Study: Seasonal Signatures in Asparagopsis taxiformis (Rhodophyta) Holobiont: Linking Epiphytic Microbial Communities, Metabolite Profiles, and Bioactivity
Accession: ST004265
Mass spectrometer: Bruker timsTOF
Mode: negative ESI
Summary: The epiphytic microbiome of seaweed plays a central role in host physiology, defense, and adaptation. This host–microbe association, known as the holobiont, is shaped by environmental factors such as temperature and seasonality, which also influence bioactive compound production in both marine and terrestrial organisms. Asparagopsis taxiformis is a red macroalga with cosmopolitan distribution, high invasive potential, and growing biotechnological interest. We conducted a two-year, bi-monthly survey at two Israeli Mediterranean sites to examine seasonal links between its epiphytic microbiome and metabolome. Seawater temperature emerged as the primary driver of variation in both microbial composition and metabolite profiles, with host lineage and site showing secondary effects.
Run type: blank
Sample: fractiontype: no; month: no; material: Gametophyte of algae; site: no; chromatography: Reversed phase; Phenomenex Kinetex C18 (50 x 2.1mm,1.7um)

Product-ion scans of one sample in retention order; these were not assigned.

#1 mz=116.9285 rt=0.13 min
[100.926,999]

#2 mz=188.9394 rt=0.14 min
[126.904,999]

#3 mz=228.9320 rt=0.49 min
[188.937,999]

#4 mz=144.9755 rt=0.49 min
[144.966,999]

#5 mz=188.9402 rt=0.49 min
[126.905,999]

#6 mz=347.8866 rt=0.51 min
[206.949,999]

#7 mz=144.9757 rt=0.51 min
[144.965,999]

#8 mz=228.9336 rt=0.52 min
[188.940,999]
[206.951,271]

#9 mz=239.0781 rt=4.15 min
[135.966,113]
[152.969,286]
[221.066,999]

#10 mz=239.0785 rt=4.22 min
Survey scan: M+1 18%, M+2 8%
[134.958,87]
[152.968,89]
[221.066,999]
[222.069,207]
[223.047,136]

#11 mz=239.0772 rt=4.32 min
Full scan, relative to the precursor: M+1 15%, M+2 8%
[152.968,77]
[203.053,67]
[203.059,132]
[206.034,55]
[221.066,999]
[222.069,186]

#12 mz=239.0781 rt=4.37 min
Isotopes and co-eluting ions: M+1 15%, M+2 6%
[120.941,41]
[203.057,156]
[221.068,999]
[222.069,198]
[239.078,47]

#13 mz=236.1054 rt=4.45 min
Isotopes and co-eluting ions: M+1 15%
[177.092,999]
[190.890,666]

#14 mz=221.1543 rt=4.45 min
[156.944,250]
[221.155,999]

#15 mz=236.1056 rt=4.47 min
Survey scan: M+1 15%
[177.093,999]
[192.112,492]

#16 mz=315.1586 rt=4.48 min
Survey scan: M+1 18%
[220.145,999]

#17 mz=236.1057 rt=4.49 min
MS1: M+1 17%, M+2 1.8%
[177.092,999]
[192.114,954]
[218.095,506]
[236.106,263]

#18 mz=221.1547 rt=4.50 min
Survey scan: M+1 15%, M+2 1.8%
[161.101,143]
[221.155,999]

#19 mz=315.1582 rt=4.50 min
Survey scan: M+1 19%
[220.148,999]

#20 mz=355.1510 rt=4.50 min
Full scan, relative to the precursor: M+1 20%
[116.928,452]
[188.940,824]
[220.147,999]

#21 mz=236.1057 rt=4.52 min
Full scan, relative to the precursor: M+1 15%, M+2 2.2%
[177.090,999]
[208.138,932]
[236.109,682]

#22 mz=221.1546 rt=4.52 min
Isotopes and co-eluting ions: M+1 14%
[182.920,187]
[205.124,195]
[221.156,999]

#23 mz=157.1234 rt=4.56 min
[116.950,999]

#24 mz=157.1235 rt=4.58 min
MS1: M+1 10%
[116.952,999]
[157.124,709]

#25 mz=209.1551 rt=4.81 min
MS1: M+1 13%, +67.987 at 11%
[209.155,999]

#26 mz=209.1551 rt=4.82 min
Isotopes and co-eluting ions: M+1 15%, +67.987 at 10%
[209.157,999]

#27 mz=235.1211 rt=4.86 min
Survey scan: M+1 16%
[177.092,999]
[218.094,779]

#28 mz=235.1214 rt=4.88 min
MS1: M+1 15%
[177.092,999]
[207.139,394]
[217.102,165]
[217.111,190]
[218.093,415]
[235.121,591]

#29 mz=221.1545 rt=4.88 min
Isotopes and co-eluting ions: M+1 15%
[221.156,999]

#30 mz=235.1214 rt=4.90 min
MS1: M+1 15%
[177.093,999]
[207.141,343]
[217.111,146]
[218.093,454]
[220.096,191]
[235.120,589]

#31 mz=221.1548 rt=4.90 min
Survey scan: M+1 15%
[221.154,999]

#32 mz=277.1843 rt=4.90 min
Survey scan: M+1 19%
[277.185,999]

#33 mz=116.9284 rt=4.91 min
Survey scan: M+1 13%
[116.926,827]
[116.931,999]

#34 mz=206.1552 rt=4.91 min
[177.087,76]
[190.120,88]
[206.154,999]

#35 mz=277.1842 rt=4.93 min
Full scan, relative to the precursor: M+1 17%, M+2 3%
[277.184,999]

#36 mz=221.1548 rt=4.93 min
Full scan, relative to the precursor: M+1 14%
[220.148,183]
[221.154,999]

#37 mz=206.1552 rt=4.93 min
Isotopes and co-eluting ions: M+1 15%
[206.154,999]

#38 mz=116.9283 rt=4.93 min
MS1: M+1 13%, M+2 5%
[116.928,999]

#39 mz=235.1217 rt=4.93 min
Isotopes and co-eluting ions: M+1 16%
[177.093,933]
[190.099,291]
[207.138,999]
[217.090,318]
[218.097,721]
[220.097,576]
[235.123,913]

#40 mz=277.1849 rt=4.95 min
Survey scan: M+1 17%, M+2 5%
[277.183,999]

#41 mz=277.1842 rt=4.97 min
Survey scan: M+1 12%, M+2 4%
[182.923,165]
[277.185,999]

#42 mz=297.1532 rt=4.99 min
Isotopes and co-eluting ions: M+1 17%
[189.946,291]
[297.152,999]

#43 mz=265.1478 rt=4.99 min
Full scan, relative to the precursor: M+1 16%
[265.148,999]

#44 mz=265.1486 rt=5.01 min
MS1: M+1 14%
[265.148,999]

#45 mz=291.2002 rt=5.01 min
[116.928,193]
[235.122,566]
[291.197,999]

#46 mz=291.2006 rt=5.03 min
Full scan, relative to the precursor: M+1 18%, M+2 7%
[221.155,249]
[235.122,642]
[291.200,999]

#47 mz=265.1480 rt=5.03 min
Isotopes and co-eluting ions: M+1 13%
[126.904,540]
[265.150,999]

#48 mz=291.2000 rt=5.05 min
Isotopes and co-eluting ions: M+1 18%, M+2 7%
[205.916,94]
[235.119,158]
[291.200,999]

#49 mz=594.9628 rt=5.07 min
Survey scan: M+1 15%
[530.971,999]

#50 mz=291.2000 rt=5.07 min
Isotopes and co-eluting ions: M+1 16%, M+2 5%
[221.156,123]
[236.126,120]
[291.199,999]

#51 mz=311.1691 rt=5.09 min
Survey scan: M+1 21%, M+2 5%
[183.010,77]
[188.940,252]
[204.916,80]
[206.952,75]
[311.167,999]

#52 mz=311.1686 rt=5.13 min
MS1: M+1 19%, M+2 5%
[188.941,90]
[311.169,999]

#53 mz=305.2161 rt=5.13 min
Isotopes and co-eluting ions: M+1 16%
[220.090,182]
[305.217,999]

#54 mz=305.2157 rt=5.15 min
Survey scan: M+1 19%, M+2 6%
[219.087,155]
[221.092,189]
[305.216,999]

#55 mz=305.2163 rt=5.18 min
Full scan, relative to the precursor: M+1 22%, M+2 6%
[182.922,232]
[219.087,518]
[222.913,274]
[289.166,589]
[305.218,999]

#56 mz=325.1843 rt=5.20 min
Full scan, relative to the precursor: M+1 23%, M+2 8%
[183.012,112]
[325.186,999]

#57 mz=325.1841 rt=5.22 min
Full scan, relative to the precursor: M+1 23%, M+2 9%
[183.012,120]
[198.037,103]
[325.183,999]

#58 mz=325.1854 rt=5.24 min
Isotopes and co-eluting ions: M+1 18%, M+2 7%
[325.184,999]

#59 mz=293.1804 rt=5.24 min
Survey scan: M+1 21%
[188.941,672]
[221.155,999]
[293.180,407]

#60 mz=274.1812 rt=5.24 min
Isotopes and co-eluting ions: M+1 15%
[188.940,639]
[206.949,228]
[217.111,999]
[218.117,419]
[274.179,618]
